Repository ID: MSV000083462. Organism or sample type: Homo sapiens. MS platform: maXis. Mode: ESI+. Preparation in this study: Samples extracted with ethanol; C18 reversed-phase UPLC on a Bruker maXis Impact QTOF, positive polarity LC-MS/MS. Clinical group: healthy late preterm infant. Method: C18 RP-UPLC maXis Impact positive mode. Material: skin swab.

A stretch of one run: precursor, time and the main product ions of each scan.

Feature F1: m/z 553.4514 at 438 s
Product m/z	intensity
71.091	57
85.105	132
87.049	46
89.064	515
111.120	51
117.097	49
127.153	45
133.091	999
134.094	87
177.119	414
178.121	56
221.148	72
289.172	58
327.215	63
333.200	51
371.242	91
384.258	56
551.375	421

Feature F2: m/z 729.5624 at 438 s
Product m/z	intensity
85.105	99
87.048	51
89.064	400
113.137	84
117.096	101
127.153	63
131.075	55
133.091	999
134.095	67
175.103	54
177.119	529
178.124	51
183.218	123
221.145	138
271.273	55
315.302	68
727.489	88
729.562	67

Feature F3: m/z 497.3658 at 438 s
Product m/z	intensity
73.033	61
85.104	51
87.049	63
89.064	446
102.072	142
124.086	106
133.091	665
134.094	70
155.105	71
177.118	226
178.126	48
251.087	77
277.102	54
433.207	63
472.315	54
494.328	999
494.831	741
495.331	235

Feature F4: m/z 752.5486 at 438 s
Product m/z	intensity
751.544	999
752.548	369

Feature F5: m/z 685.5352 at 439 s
Product m/z	intensity
71.090	55
85.105	107
87.048	44
89.064	452
99.121	43
111.121	45
113.137	66
117.095	74
127.153	57
133.091	999
134.094	77
175.103	49
177.119	413
183.218	100
221.146	99
271.275	45
315.300	43
683.460	57

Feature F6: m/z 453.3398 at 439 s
Product m/z	intensity
73.033	61
87.050	55
89.064	425
102.071	138
124.086	136
133.091	522
146.098	52
177.119	162
207.061	66
218.106	51
251.087	80
277.105	92
428.288	90
428.787	80
450.300	999
450.803	708
451.303	225
451.804	48

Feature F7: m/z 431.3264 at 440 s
Product m/z	intensity
73.034	34
89.064	174
102.071	59
124.085	52
133.091	251
177.118	78
207.062	53
233.079	60
251.087	74
277.105	52
321.135	36
406.267	49
406.777	45
411.377	34
428.288	540
428.789	456
429.335	999
429.788	51

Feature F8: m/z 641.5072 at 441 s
Product m/z	intensity
71.090	64
85.106	140
87.048	51
89.064	532
99.121	47
111.121	45
113.137	68
117.096	74
127.153	68
131.075	50
133.091	999
134.095	98
177.119	477
183.218	113
221.147	95
459.296	52
639.436	39
641.509	39

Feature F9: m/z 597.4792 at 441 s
Product m/z	intensity
71.090	59
85.105	121
87.049	42
89.064	517
113.137	68
117.095	71
127.154	59
133.091	999
134.094	69
141.170	39
177.119	401
178.122	41
183.218	110
221.146	70
318.218	40
415.268	67
428.287	53
595.407	54

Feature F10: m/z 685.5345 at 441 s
Product m/z	intensity
85.105	103
89.064	476
113.136	80
117.096	94
127.154	73
131.075	44
133.091	999
134.095	75
177.119	513
183.218	154
221.148	113
265.174	44
271.273	53
315.301	69
384.260	43
406.272	45
503.324	51
685.534	41

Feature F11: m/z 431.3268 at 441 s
Product m/z	intensity
73.033	45
87.047	44
89.063	217
102.073	69
124.086	62
133.091	262
177.118	111
207.063	53
233.078	40
251.090	89
277.107	64
321.132	46
406.273	61
406.776	82
428.287	744
428.789	677
429.295	259
429.335	999

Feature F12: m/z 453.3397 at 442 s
Product m/z	intensity
73.033	38
80.058	46
85.106	46
89.064	288
102.072	89
124.087	94
133.091	353
177.118	135
207.064	75
251.090	86
277.106	71
321.134	44
428.286	73
428.784	43
450.301	999
450.804	659
451.303	215
451.805	94
